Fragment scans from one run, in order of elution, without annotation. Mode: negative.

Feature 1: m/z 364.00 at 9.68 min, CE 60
strong (>30%): 92.93 102.96 158.98 307.12
medium (5-30%): 66.05 77.66 93.96 102.15 106.15 112.99 116.00 116.01 116.02 146.81 159.98 160.92 160.96 170.94 226.96 228.90 297.15 349.17 364.23

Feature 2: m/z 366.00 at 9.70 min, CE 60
strong (>30%): 92.93 94.93 102.96 307.12 349.17
medium (5-30%): 77.66 93.97 102.16 104.95 106.15 106.15 116.00 116.01 116.03 146.82 146.82 159.98 160.92 160.96 228.90 230.90 297.15 364.22

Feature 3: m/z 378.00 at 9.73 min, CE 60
strong (>30%): 104.95 174.96
medium (5-30%): 102.96 112.99 172.94 242.94 311.17
weak (<5%): 106.16 116.02 146.96 240.93

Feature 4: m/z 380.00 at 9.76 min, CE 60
strong (>30%): 174.96
medium (5-30%): 244.96 311.17
weak (<5%): 242.94

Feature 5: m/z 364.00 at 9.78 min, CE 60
strong (>30%): 92.93 102.96 158.98 307.12
medium (5-30%): 77.65 77.66 77.66 93.95 93.96 93.98 102.13 106.15 116.00 116.02 146.81 159.98 160.97 226.96 228.90 297.15 349.17 364.23

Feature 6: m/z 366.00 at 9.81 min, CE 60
strong (>30%): 92.93 94.93 102.96 228.90 307.12 349.17
medium (5-30%): 77.66 93.96 93.97 102.12 104.95 106.15 116.00 116.02 146.83 159.98 160.92 160.96 170.94 230.90 297.15 308.12 366.24

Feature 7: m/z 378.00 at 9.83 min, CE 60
strong (>30%): 104.95 174.96
medium (5-30%): 102.96 112.99 172.94 311.17
weak (<5%): 106.15 146.82 146.94 242.94

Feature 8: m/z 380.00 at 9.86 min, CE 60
strong (>30%): 174.96
medium (5-30%): 244.96 311.17
weak (<5%): 93.97 106.16 116.01 146.83 175.96 242.94

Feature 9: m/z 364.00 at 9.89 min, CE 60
strong (>30%): 92.93 102.96 158.98 307.12
medium (5-30%): 77.66 77.67 93.97 93.98 102.13 102.14 106.16 115.99 116.01 116.03 146.83 159.98 160.93 160.98 226.96 228.90 297.15 349.17 364.22

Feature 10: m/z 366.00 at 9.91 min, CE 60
strong (>30%): 92.93 94.93 102.96 307.12 349.17
medium (5-30%): 77.67 93.98 93.99 102.17 104.95 106.16 106.18 116.02 116.04 146.84 146.86 159.98 160.92 160.97 228.90 230.90 297.15

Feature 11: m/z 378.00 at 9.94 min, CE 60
strong (>30%): 104.95 174.96
medium (5-30%): 102.96 112.99 172.94 242.94 311.17
weak (<5%): 93.98 93.99 106.16 106.18 116.02 116.04 146.84 146.94 240.93

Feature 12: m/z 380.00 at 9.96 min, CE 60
strong (>30%): 174.96
medium (5-30%): 244.96 311.17
weak (<5%): 93.96 106.15 116.00 116.03 146.82 146.96 175.96 242.94

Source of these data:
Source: Homo sapiens
Instrument: Thermo Scientific LTQ Orbitrap XL
Clinical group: sepsis-induced direct ARDS
Method: S1P LC-MS/MS
Material: serum
This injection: factor: pARDS
Dataset: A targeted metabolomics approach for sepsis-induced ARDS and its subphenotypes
